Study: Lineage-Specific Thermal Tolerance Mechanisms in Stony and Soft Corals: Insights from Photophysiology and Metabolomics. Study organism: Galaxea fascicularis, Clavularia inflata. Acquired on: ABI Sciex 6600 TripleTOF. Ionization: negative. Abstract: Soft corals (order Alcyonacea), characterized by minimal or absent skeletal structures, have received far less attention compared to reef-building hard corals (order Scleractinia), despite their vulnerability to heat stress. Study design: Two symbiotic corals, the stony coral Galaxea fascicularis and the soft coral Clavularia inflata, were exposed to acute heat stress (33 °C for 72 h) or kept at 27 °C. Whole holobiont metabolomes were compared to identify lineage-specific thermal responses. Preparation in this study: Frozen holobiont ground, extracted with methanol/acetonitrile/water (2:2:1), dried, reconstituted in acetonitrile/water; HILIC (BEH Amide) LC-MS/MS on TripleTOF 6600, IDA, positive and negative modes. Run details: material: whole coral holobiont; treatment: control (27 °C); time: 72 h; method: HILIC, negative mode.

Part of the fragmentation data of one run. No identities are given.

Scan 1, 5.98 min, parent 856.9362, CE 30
59.014 ... 10, 141.016 ... 100, 305.019 ... 9, 387.020 ... 13, 630.933 ... 2, 630.954 ... 2, 633.064 ... 2, 652.943 ... 11, 712.963 ... 13, 734.948 ... 7, 794.943 ... 2.

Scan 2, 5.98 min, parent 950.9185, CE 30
141.017 ... 33, 223.018 ... 4, 458.894 ... 6, 540.920 ... 8, 622.915 ... 7, 704.910 ... 43, 784.415 ... 3, 786.925 ... 100, 786.960 ... 15, 868.880 ... 9, 868.920 ... 69, 868.971 ... 3, 869.003 ... 10, 950.909 ... 3.

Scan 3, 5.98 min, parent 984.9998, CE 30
410.984 ... 4, 492.977 ... 4, 574.993 ... 18, 656.994 ... 54, 738.998 ... 100, 820.998 ... 71, 903.006 ... 14.

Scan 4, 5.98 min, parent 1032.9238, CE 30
141.015 ... 20, 305.017 ... 3, 622.917 ... 3, 704.913 ... 9, 786.893 ... 3, 786.917 ... 22, 786.968 ... 3, 868.919 ... 76, 909.976 ... 10, 950.924 ... 100, 1032.930 ... 23.

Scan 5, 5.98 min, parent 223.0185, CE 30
59.016 ... 100.

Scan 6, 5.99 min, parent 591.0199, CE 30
141.016 ... 100, 181.009 ... 3, 223.017 ... 50, 246.979 ... 4, 263.010 ... 23, 305.020 ... 24, 327.010 ... 3, 328.977 ... 13, 345.010 ... 34, 387.025 ... 3, 427.010 ... 3.

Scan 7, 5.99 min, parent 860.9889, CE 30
141.014 ... 5, 328.985 ... 4, 410.983 ... 16, 450.973 ... 7, 492.981 ... 15, 532.979 ... 53, 574.990 ... 19, 614.983 ... 100, 656.971 ... 4, 657.000 ... 8, 696.976 ... 64, 697.040 ... 3, 738.997 ... 4, 778.989 ... 11.

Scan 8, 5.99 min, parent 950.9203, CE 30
59.014 ... 4, 141.017 ... 29, 223.021 ... 6, 469.018 ... 3, 622.909 ... 5, 704.879 ... 4, 704.920 ... 31, 704.980 ... 2, 784.449 ... 4, 786.917 ... 100, 868.915 ... 66, 868.958 ... 9, 950.922 ... 16.

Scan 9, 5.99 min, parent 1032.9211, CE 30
141.017 ... 23, 622.899 ... 5, 622.921 ... 7, 704.909 ... 10, 786.890 ... 4, 786.921 ... 17, 868.927 ... 74, 909.922 ... 10, 950.928 ... 100, 991.930 ... 3, 1032.910 ... 8.

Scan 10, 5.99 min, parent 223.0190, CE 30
59.016 ... 100.

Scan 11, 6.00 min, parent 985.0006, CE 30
141.016 ... 3, 410.982 ... 4, 492.989 ... 5, 574.992 ... 20, 656.994 ... 58, 738.992 ... 100, 821.005 ... 76, 903.004 ... 13.

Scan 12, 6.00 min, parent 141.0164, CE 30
59.016 ... 100.

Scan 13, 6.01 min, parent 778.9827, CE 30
286.973 ... 3, 328.983 ... 17, 368.974 ... 13, 409.678 ... 2, 410.983 ... 73, 450.971 ... 34, 492.988 ... 25, 532.980 ... 100, 574.991 ... 12, 596.979 ... 3, 614.987 ... 68, 678.977 ... 2, 696.992 ... 15.

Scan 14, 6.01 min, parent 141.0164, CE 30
59.016 ... 100.

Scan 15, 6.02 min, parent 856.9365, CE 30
59.015 ... 6, 141.017 ... 100, 223.019 ... 5, 410.991 ... 4, 447.027 ... 5, 492.980 ... 17, 574.976 ... 12, 575.014 ... 8, 630.951 ... 7, 652.931 ... 5, 656.994 ... 22, 712.973 ... 19, 734.941 ... 18, 739.002 ... 6.

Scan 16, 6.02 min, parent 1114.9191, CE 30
60.962 ... 3, 141.017 ... 13, 305.023 ... 3, 704.927 ... 3, 786.905 ... 4, 786.929 ... 4, 868.929 ... 21, 950.912 ... 41, 950.942 ... 23, 991.940 ... 9, 1032.853 ... 4, 1032.939 ... 100, 1073.954 ... 23, 1114.916 ... 4.

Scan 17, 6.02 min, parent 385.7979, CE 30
141.017 ... 100.

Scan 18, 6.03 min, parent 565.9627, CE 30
59.014 ... 29, 141.017 ... 100, 156.027 ... 24, 223.020 ... 7, 238.028 ... 12, 320.030 ... 7, 434.932 ... 12, 458.913 ... 15, 474.937 ... 11, 498.890 ... 10, 516.942 ... 12, 540.906 ... 22, 556.932 ... 7, 556.957 ... 9.

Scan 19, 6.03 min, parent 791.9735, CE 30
59.014 ... 8, 141.016 ... 100, 223.020 ... 5, 305.019 ... 7, 622.907 ... 4, 680.950 ... 2, 704.943 ... 5, 786.902 ... 6, 786.927 ... 12.

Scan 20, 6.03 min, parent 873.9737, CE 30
59.014 ... 6, 141.016 ... 100, 142.019 ... 4, 223.021 ... 9, 305.020 ... 9, 387.036 ... 5, 598.978 ... 4, 868.902 ... 5.

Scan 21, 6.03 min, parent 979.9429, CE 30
59.013 ... 5, 141.016 ... 100, 223.018 ... 4, 305.021 ... 8, 771.984 ... 9.

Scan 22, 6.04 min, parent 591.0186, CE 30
141.017 ... 100, 181.007 ... 2, 223.020 ... 42, 246.979 ... 9, 263.014 ... 23, 305.022 ... 26, 328.981 ... 9, 345.012 ... 27.

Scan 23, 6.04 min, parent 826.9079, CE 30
141.015 ... 15, 498.896 ... 13, 580.904 ... 29, 600.953 ... 15, 622.909 ... 28, 638.941 ... 22, 662.909 ... 100, 662.966 ... 7, 682.952 ... 10, 704.902 ... 10, 720.938 ... 9, 726.895 ... 10, 744.890 ... 24, 744.912 ... 34.

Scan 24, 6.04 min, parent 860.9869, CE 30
141.017 ... 6, 368.973 ... 5, 410.982 ... 23, 450.976 ... 12, 492.976 ... 7, 532.980 ... 64, 574.990 ... 29, 614.985 ... 99, 657.000 ... 13, 680.946 ... 6, 696.989 ... 100, 739.003 ... 7, 778.946 ... 4, 778.994 ... 16.

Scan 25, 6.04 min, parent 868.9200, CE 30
59.014 ... 5, 141.015 ... 17, 540.913 ... 13, 622.919 ... 34, 704.920 ... 100, 786.918 ... 46, 786.972 ... 3, 868.914 ... 9.

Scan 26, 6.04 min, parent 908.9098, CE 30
141.016 ... 37, 580.878 ... 23, 622.900 ... 24, 638.946 ... 25, 662.906 ... 83, 682.979 ... 16, 704.921 ... 30, 720.956 ... 32, 744.882 ... 16, 744.916 ... 100, 802.925 ... 21, 826.904 ... 63, 826.941 ... 67, 846.968 ... 19.

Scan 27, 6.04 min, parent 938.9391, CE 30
59.015 ... 8, 141.015 ... 100, 142.016 ... 3, 223.023 ... 3, 712.956 ... 5, 816.904 ... 8, 816.967 ... 8.

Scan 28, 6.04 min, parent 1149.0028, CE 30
141.021 ... 7, 223.016 ... 6, 656.961 ... 7, 656.992 ... 15, 739.002 ... 38, 762.946 ... 8, 820.998 ... 86, 903.007 ... 100, 984.987 ... 84, 985.018 ... 55, 985.045 ... 22, 1066.992 ... 51, 1067.029 ... 27, 1067.099 ... 6.

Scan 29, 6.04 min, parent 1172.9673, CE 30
141.017 ... 17, 305.023 ... 4, 762.950 ... 6, 844.921 ... 3, 844.977 ... 18, 926.945 ... 16, 926.979 ... 18, 1008.941 ... 9, 1008.976 ... 68, 1090.427 ... 9, 1090.964 ... 100, 1091.034 ... 5, 1172.954 ... 30.

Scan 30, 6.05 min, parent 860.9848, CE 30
141.017 ... 12, 223.750 ... 10, 410.988 ... 45, 492.989 ... 8, 532.985 ... 73, 533.020 ... 14, 574.974 ... 13, 614.983 ... 100, 657.005 ... 24, 696.969 ... 41, 696.994 ... 70, 697.024 ... 21, 778.969 ... 11, 779.002 ... 33.

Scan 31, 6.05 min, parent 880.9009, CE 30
59.014 ... 7, 141.017 ... 100, 388.017 ... 13, 389.038 ... 3, 552.996 ... 56, 634.977 ... 6, 635.010 ... 48, 692.925 ... 20, 692.956 ... 3, 716.989 ... 43, 736.923 ... 24, 774.939 ... 53.

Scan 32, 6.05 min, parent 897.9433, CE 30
59.015 ... 10, 141.018 ... 100, 142.018 ... 7, 223.017 ... 4, 486.977 ... 8, 652.000 ... 14.

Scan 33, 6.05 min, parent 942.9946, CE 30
141.015 ... 28, 532.981 ... 32, 574.988 ... 15, 614.988 ... 62, 615.070 ... 4, 680.946 ... 4, 696.996 ... 85, 762.942 ... 2, 778.958 ... 24, 778.992 ... 100, 779.044 ... 17, 851.900 ... 7, 860.974 ... 15, 860.990 ... 5.

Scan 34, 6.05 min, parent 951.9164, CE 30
141.018 ... 100, 623.924 ... 16, 704.899 ... 6, 704.934 ... 32, 786.918 ... 13, 786.944 ... 9, 787.871 ... 13, 787.905 ... 11, 787.927 ... 29, 787.948 ... 9, 787.966 ... 22, 868.950 ... 14, 869.899 ... 51, 869.933 ... 98.

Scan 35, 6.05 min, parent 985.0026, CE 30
141.017 ... 4, 410.987 ... 9, 492.985 ... 9, 574.992 ... 25, 656.998 ... 53, 738.994 ... 100, 820.965 ... 5, 821.001 ... 45, 821.074 ... 3, 903.002 ... 17, 903.044 ... 3.

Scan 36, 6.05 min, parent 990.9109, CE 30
141.018 ... 23, 498.896 ... 12, 662.896 ... 19, 744.883 ... 9, 744.907 ... 13, 786.917 ... 15, 802.944 ... 21, 826.861 ... 9, 826.907 ... 73, 868.934 ... 22, 884.970 ... 30, 886.997 ... 22, 908.913 ... 100, 908.956 ... 24.

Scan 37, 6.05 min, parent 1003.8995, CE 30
59.022 ... 20, 141.014 ... 100, 859.891 ... 39, 877.999 ... 10.

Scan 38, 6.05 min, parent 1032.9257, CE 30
141.016 ... 25, 622.938 ... 18, 704.893 ... 13, 786.871 ... 10, 786.917 ... 56, 868.889 ... 35, 868.920 ... 55, 868.943 ... 30, 868.979 ... 11, 950.847 ... 7, 950.896 ... 26, 950.930 ... 100, 950.966 ... 20, 1032.916 ... 64.

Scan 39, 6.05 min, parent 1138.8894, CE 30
141.017 ... 11, 892.858 ... 22, 974.887 ... 51, 1056.777 ... 19, 1056.853 ... 5, 1056.887 ... 87, 1056.915 ... 10, 1056.943 ... 17, 1097.860 ... 10, 1097.893 ... 29, 1138.902 ... 100.

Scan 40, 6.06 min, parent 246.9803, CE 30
59.015 ... 100.

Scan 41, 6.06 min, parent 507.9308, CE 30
59.012 ... 8, 59.017 ... 29, 60.016 ... 8, 99.005 ... 10, 141.018 ... 100, 246.982 ... 94, 260.086 ... 33, 261.988 ... 33, 262.000 ... 28, 328.976 ... 34, 343.989 ... 51, 400.867 ... 55, 482.875 ... 23, 500.917 ... 23.

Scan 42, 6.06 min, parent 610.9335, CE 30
59.014 ... 42, 141.017 ... 100, 201.027 ... 58, 283.030 ... 58, 365.031 ... 24, 365.040 ... 15, 384.938 ... 15, 588.840 ... 37.

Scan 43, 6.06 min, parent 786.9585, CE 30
141.017 ... 6, 376.914 ... 3, 458.916 ... 9, 540.909 ... 32, 540.951 ... 2, 622.917 ... 100, 704.888 ... 4, 704.921 ... 39, 724.837 ... 2.

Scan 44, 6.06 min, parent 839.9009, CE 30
59.017 ... 15, 141.016 ... 100, 510.963 ... 10.

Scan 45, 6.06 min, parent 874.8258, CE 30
59.015 ... 37, 141.015 ... 78, 546.841 ... 14, 686.852 ... 24, 710.812 ... 25, 710.836 ... 29, 710.866 ... 41, 730.925 ... 17, 792.787 ... 26, 792.818 ... 48, 792.851 ... 100, 792.876 ... 9, 874.833 ... 64.

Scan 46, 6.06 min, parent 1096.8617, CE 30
141.017 ... 23, 888.921 ... 17, 932.872 ... 90, 974.920 ... 9, 990.897 ... 35, 1014.857 ... 45, 1014.898 ... 80, 1014.939 ... 18, 1034.800 ... 36, 1034.894 ... 18, 1052.648 ... 64, 1052.705 ... 100.

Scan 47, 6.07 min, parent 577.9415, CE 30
59.015 ... 34, 141.017 ... 76, 246.972 ... 20, 246.986 ... 20, 286.977 ... 53, 287.971 ... 37, 328.977 ... 100, 329.991 ... 96, 330.987 ... 25, 351.956 ... 78, 369.947 ... 32, 411.990 ... 34, 416.891 ... 17, 433.963 ... 32.

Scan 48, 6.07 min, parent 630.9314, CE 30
59.014 ... 10, 141.015 ... 100, 434.951 ... 28.

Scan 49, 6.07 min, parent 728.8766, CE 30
59.015 ... 5, 141.011 ... 9, 141.018 ... 3, 400.863 ... 14, 482.871 ... 40, 564.872 ... 100, 584.923 ... 7, 646.880 ... 22, 728.878 ... 2.

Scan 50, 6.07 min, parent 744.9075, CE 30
434.947 ... 29, 437.002 ... 27, 474.934 ... 32, 498.900 ... 31, 518.983 ... 20, 519.020 ... 24, 556.922 ... 37, 556.940 ... 53, 556.962 ... 18, 580.909 ... 100, 638.921 ... 28, 638.955 ... 44, 662.906 ... 20, 662.932 ... 20.

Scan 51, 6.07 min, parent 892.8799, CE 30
59.016 ... 6, 141.016 ... 26, 646.859 ... 52, 728.885 ... 100, 810.894 ... 70.

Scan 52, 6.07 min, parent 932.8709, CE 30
141.025 ... 33, 662.931 ... 18, 768.855 ... 19, 768.871 ... 58, 826.915 ... 100, 850.872 ... 20.

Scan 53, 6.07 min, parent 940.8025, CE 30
141.017 ... 53, 858.784 ... 55, 858.816 ... 41, 858.854 ... 27, 940.810 ... 100.

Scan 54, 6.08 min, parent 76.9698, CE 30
59.969 ... 100, 76.971 ... 89.

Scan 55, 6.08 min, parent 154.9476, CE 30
59.014 ... 100, 76.969 ... 3, 94.978 ... 7, 136.938 ... 11.

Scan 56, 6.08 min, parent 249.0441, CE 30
59.014 ... 100, 99.007 ... 12, 150.015 ... 11, 167.046 ... 17.

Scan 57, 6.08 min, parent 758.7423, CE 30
141.018 ... 44, 557.097 ... 35, 718.765 ... 100, 718.821 ... 80.

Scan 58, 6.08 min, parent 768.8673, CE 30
604.866 ... 100, 686.872 ... 48.

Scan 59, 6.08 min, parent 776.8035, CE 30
141.015 ... 27, 612.786 ... 100, 612.851 ... 24, 694.781 ... 26, 694.797 ... 94, 694.817 ... 60.

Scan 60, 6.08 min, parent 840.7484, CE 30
59.015 ... 5, 632.794 ... 43, 758.756 ... 38, 758.769 ... 28, 778.857 ... 29, 840.755 ... 100.

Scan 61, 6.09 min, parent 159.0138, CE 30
59.013 ... 100, 116.929 ... 40.

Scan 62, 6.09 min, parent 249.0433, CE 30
59.014 ... 100, 167.043 ... 19.

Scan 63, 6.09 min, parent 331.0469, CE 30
59.015 ... 100, 99.005 ... 13, 122.964 ... 3, 141.016 ... 20, 143.022 ... 2, 150.017 ... 3, 164.979 ... 5, 166.943 ... 4, 167.043 ... 32, 186.959 ... 7, 204.970 ... 70, 246.977 ... 5, 248.979 ... 8.

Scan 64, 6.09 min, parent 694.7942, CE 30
135.906 ... 6, 137.073 ... 6, 137.967 ... 20, 138.180 ... 21, 138.822 ... 10, 139.027 ... 8, 140.025 ... 8, 612.793 ... 100, 612.821 ... 9, 612.836 ... 32.

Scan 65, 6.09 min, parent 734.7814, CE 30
141.019 ... 21, 628.841 ... 44, 652.758 ... 100, 652.790 ... 100, 672.901 ... 17.

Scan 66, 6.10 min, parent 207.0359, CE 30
42.000 ... 33, 56.995 ... 28, 59.984 ... 40, 72.993 ... 69, 82.974 ... 70, 100.969 ... 52, 122.958 ... 8, 122.967 ... 25, 128.038 ... 13, 149.032 ... 40, 150.015 ... 54, 150.024 ... 9, 167.043 ... 100.

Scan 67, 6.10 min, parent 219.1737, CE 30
219.168 ... 100, 219.184 ... 82.

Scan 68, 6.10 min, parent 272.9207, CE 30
82.975 ... 10, 150.017 ... 11, 167.044 ... 14, 188.940 ... 100.

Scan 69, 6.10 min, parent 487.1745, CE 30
145.062 ... 100, 240.959 ... 18, 240.978 ... 6, 280.950 ... 7, 322.970 ... 12, 402.859 ... 3.

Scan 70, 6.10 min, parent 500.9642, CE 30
127.053 ... 12, 145.064 ... 29, 294.908 ... 77, 312.985 ... 21, 313.001 ... 47, 313.055 ... 19, 376.906 ... 100, 378.869 ... 15, 395.001 ... 52, 400.865 ... 95, 400.959 ... 37, 418.860 ... 27, 418.953 ... 41, 418.970 ... 16.

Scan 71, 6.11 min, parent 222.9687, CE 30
59.014 ... 100.

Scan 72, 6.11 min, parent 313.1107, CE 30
109.041 ... 4, 127.051 ... 20, 128.033 ... 7, 145.062 ... 100, 162.958 ... 14, 166.946 ... 6, 167.044 ... 49, 188.938 ... 63, 207.031 ... 24, 228.913 ... 6, 255.976 ... 10, 272.910 ... 3, 272.926 ... 4, 273.001 ... 12.

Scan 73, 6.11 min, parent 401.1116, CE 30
113.025 ... 3, 188.939 ... 19, 241.074 ... 14, 294.902 ... 100.

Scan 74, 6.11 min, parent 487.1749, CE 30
141.016 ... 9, 145.061 ... 100, 161.052 ... 2, 240.965 ... 6, 402.875 ... 16.

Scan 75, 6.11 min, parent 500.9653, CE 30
127.049 ... 35, 145.059 ... 74, 294.898 ... 100, 294.911 ... 59, 313.016 ... 61, 376.889 ... 67, 376.911 ... 93, 378.890 ... 53, 394.847 ... 41, 394.996 ... 27, 400.849 ... 27, 400.886 ... 69, 418.864 ... 98, 418.963 ... 28.

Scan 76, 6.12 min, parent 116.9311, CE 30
59.015 ... 4, 99.927 ... 100.

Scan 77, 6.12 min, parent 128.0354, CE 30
45.996 ... 100.

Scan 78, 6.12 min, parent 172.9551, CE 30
76.970 ... 9, 136.937 ... 100, 154.945 ... 24.

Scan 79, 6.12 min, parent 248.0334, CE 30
59.018 ... 43, 60.014 ... 43, 80.963 ... 100.

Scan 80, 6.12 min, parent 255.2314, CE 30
255.237 ... 100.

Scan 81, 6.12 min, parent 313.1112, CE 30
74.026 ... 3, 109.042 ... 8, 127.049 ... 23, 128.034 ... 8, 145.060 ... 100, 149.031 ... 7, 150.020 ... 4, 162.960 ... 12, 167.043 ... 50, 188.938 ... 35, 207.035 ... 32, 272.911 ... 18, 273.005 ... 6.

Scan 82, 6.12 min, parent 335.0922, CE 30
150.015 ... 2, 162.962 ... 5, 167.045 ... 9, 188.940 ... 100, 202.956 ... 3, 228.934 ... 34, 255.978 ... 3, 294.904 ... 33.

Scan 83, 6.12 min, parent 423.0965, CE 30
245.044 ... 100, 258.993 ... 80, 263.054 ... 32.

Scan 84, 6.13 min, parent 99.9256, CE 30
42.002 ... 100, 60.015 ... 90, 60.021 ... 90.

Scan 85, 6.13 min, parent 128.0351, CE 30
45.995 ... 100.

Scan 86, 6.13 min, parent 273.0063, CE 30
82.976 ... 10, 150.014 ... 6, 150.021 ... 7, 167.043 ... 39, 188.939 ... 100.

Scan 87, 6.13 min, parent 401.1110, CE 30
59.013 ... 4, 113.018 ... 10, 188.933 ... 7, 188.945 ... 15, 241.074 ... 32, 294.885 ... 8, 294.909 ... 100.

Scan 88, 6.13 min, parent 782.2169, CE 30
59.016 ... 1, 61.990 ... 8, 719.227 ... 13, 782.217 ... 100.

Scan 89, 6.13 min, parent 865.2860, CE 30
145.062 ... 5, 569.170 ... 5, 719.228 ... 100, 719.280 ... 6, 865.280 ... 5.

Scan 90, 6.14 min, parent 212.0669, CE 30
151.052 ... 100.

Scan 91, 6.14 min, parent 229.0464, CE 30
41.999 ... 5, 56.997 ... 17, 60.993 ... 9, 82.975 ... 32, 100.038 ... 8, 100.988 ... 7, 122.968 ... 48, 127.049 ... 11, 127.058 ... 4, 128.036 ... 5, 149.033 ... 12, 150.016 ... 29, 167.044 ... 100, 188.941 ... 34.
